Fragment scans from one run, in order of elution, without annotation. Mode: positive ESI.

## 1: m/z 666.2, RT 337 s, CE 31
323.2 = 999;
324.3 = 190;
405.3 = 537;
455.3 = 233;
609.4 = 257;
619.4 = 158;
633.4 = 523;
634.4 = 224;
647.5 = 154;
648.2 = 136

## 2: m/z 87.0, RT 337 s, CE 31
55.1 = 999;
57.1 = 89;
69.1 = 601

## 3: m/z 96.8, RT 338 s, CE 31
54.9 = 999;
68.3 = 253;
69.1 = 861;
79.1 = 505;
97.1 = 444

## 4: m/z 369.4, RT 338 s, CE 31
135.2 = 611;
147.2 = 522;
161.1 = 705;
189.2 = 559;
203.2 = 654;
233.3 = 657;
243.2 = 999;
257.2 = 596;
259.2 = 665;
287.3 = 494

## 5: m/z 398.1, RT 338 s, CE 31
271.4 = 111;
289.3 = 252;
293.2 = 48;
363.4 = 169;
365.2 = 93;
367.2 = 50;
381.2 = 999

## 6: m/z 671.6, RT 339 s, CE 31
303.2 = 999;
367.4 = 63;
369.4 = 76;
638.8 = 43

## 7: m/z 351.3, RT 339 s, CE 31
171.6 = 970;
258.1 = 96;
280.4 = 94;
304.0 = 162;
305.3 = 149;
318.9 = 999;
320.5 = 192;
332.4 = 127;
333.3 = 515;
334.3 = 198

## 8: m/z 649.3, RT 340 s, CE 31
279.0 = 165;
321.2 = 341;
339.0 = 160;
395.1 = 267;
615.5 = 204;
616.5 = 367;
623.3 = 162;
630.9 = 292;
631.8 = 230;
647.6 = 999

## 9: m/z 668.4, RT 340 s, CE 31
289.0 = 425;
290.1 = 276;
361.0 = 178;
362.0 = 108;
432.9 = 160;
433.9 = 206;
505.9 = 231;
578.1 = 150;
649.5 = 285;
650.1 = 999

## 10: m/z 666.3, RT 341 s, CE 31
216.8 = 115;
288.4 = 222;
289.1 = 643;
360.9 = 260;
432.3 = 85;
433.0 = 323;
504.9 = 278;
577.1 = 121;
648.4 = 159;
649.1 = 999

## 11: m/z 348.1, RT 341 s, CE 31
261.1 = 144;
263.1 = 156;
277.3 = 203;
291.2 = 178;
305.2 = 160;
315.3 = 219;
329.2 = 571;
330.2 = 193;
331.0 = 999;
343.2 = 309

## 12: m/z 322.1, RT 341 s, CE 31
207.2 = 49;
221.2 = 96;
235.3 = 51;
269.3 = 97;
287.2 = 125;
305.3 = 999

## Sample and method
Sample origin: Rattus norvegicus
Mass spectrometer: Thermo Q Exactive Orbitrap
Method: positive mode, reversed phase C18-PFP
Material: brain tissue
This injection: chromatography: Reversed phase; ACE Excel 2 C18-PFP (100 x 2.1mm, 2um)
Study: Cocaine administration and withdrawal
